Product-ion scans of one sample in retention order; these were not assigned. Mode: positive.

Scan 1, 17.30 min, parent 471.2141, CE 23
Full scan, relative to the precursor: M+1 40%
471.214, 100%
237.134, 3%
219.123, 3%
228.968, 2%
405.320, 1%
61.044, 1%
145.914, 1%

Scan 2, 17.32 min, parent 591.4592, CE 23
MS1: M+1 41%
591.458, 100%
228.970, 1%

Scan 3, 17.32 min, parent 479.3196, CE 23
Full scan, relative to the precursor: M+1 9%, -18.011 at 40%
228.960, 100%
133.071, 71%
199.079, 71%
59.977, 69%
184.836, 66%
71.082, 59%

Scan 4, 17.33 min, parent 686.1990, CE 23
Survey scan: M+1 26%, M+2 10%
431.086, 100%
429.088, 50%
430.091, 40%
355.070, 35%
357.067, 34%
361.027, 25%
359.030, 20%
239.095, 18%
356.071, 17%
341.018, 14%
360.030, 14%
686.200, 13%
343.015, 13%
221.084, 12%

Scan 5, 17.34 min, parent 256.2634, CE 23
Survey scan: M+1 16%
256.263, 100%

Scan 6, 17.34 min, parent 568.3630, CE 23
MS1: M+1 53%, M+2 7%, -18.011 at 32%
483.271, 100%
228.962, 18%
107.967, 17%
330.150, 14%
103.009, 12%
509.036, 12%
140.936, 11%
441.778, 10%

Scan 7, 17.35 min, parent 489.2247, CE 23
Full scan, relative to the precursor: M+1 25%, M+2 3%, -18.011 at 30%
489.224, 100%
433.249, 2%
377.188, 1%

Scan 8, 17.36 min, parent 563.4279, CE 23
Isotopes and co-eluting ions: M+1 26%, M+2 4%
563.428, 100%
228.971, 1%

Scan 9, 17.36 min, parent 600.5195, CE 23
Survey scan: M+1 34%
228.963, 100%
415.253, 82%
522.270, 38%
77.091, 34%

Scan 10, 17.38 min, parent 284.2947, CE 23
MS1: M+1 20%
284.295, 100%

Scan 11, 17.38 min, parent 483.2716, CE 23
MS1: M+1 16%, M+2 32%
399.177, 100%
107.967, 37%
467.358, 12%
400.181, 10%
133.086, 6%
99.974, 5%
144.068, 4%
90.994, 4%

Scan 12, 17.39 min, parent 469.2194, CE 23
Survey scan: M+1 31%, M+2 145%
469.219, 100%
244.602, 2%
78.171, 2%
146.656, 2%
157.565, 2%
136.731, 1%
106.123, 1%
137.236, 1%
131.404, 1%

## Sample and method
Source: Homo sapiens
Mass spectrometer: Thermo Orbitrap Exploris 240
Treatment: HCMV infection (TB40/E-GFP)
Strain: HFF-hTERT fibroblasts
Material: cultured fibroblast cells
Time: 72 hours post infection
Sample: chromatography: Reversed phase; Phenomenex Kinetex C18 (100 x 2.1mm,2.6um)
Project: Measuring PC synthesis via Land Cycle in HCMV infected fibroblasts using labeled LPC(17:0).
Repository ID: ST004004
